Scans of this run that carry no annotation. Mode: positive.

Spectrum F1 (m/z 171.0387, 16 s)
70.0267	19%
84.0448	21%
93.0103	7%
97.0064	5%
109.0201	5%
110.0393	22%
123.0620	5%
134.0320	30%
135.0390	8%
138.0518	5%
153.0425	5%
155.0347	16%
171.0381	100%

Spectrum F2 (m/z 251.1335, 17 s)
70.0263	3%
82.0161	2%
83.0238	2%
93.0101	2%
98.0264	12%
110.0394	39%
122.0663	3%
125.0413	22%
154.0478	2%
166.0366	4%
166.1091	3%
167.0934	38%
178.1104	13%
194.1073	11%
195.0912	100%
196.0948	4%
223.1362	3%
251.1332	7%

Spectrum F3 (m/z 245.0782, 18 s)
70.0263	4%
84.0085	4%
125.0413	48%
126.0443	2%
153.0764	11%
181.0742	100%
182.0774	6%

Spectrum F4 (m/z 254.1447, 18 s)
70.0262	5%
98.0264	16%
110.0395	3%
122.0663	4%
125.0414	26%
154.0476	3%
166.1092	3%
167.0934	44%
168.0967	4%
194.1070	11%
195.0912	100%
196.0943	8%
254.1440	9%

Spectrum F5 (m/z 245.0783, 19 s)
70.0261	4%
84.0090	3%
110.0390	2%
125.0414	47%
126.0446	2%
153.0762	11%
181.0741	100%
182.0764	5%

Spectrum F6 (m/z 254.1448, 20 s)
70.0262	4%
98.0263	12%
110.0390	4%
122.0664	4%
125.0412	23%
154.0480	2%
166.1095	4%
167.0935	43%
168.0967	3%
194.1073	15%
195.0913	100%
196.0945	7%
254.1448	11%

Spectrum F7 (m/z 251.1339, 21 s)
70.0261	3%
93.0098	2%
98.0261	11%
110.0393	32%
122.0663	3%
125.0412	20%
154.0473	2%
166.0362	3%
166.1095	4%
167.0934	41%
178.1105	10%
194.1071	15%
195.0913	100%
196.0944	4%
223.1364	3%
251.1337	6%

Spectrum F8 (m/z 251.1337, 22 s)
70.0264	3%
98.0263	13%
110.0394	19%
122.0665	4%
125.0413	24%
166.1094	5%
167.0935	48%
168.0966	2%
178.1103	6%
194.1071	19%
195.0912	100%
196.0947	4%
220.0884	2%
251.1334	4%

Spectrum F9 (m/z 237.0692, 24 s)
110.0391	12%
118.0342	6%
128.0200	22%
136.0469	2%
146.0331	100%
147.0359	7%
148.0128	2%
235.1008	4%

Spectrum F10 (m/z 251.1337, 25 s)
70.0263	3%
98.0264	9%
110.0394	18%
122.0664	3%
125.0413	19%
154.0478	2%
167.0935	31%
178.1104	6%
194.1071	6%
195.0913	100%
196.0948	4%
251.1337	3%

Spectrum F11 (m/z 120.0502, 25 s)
77.0010	49%
80.9966	4%
91.0192	40%
95.0140	17%
102.0124	9%
103.0210	100%
104.0228	11%
105.0123	20%
117.0259	4%
118.0336	11%
120.0518	19%

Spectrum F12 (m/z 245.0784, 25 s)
70.0265	5%
84.0080	3%
84.0444	4%
110.0396	6%
125.0412	52%
126.0447	3%
153.0760	14%
181.0741	100%
182.0773	8%

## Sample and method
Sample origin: Staphylococcus sp.
Mass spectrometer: impact HD
This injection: setting: human skin isolate; medium: TSB; material: culture extract of skin isolate; extract: SPE HLB, 100% MeOH elution
Study: Human Skin Microbiome Isolates
MassIVE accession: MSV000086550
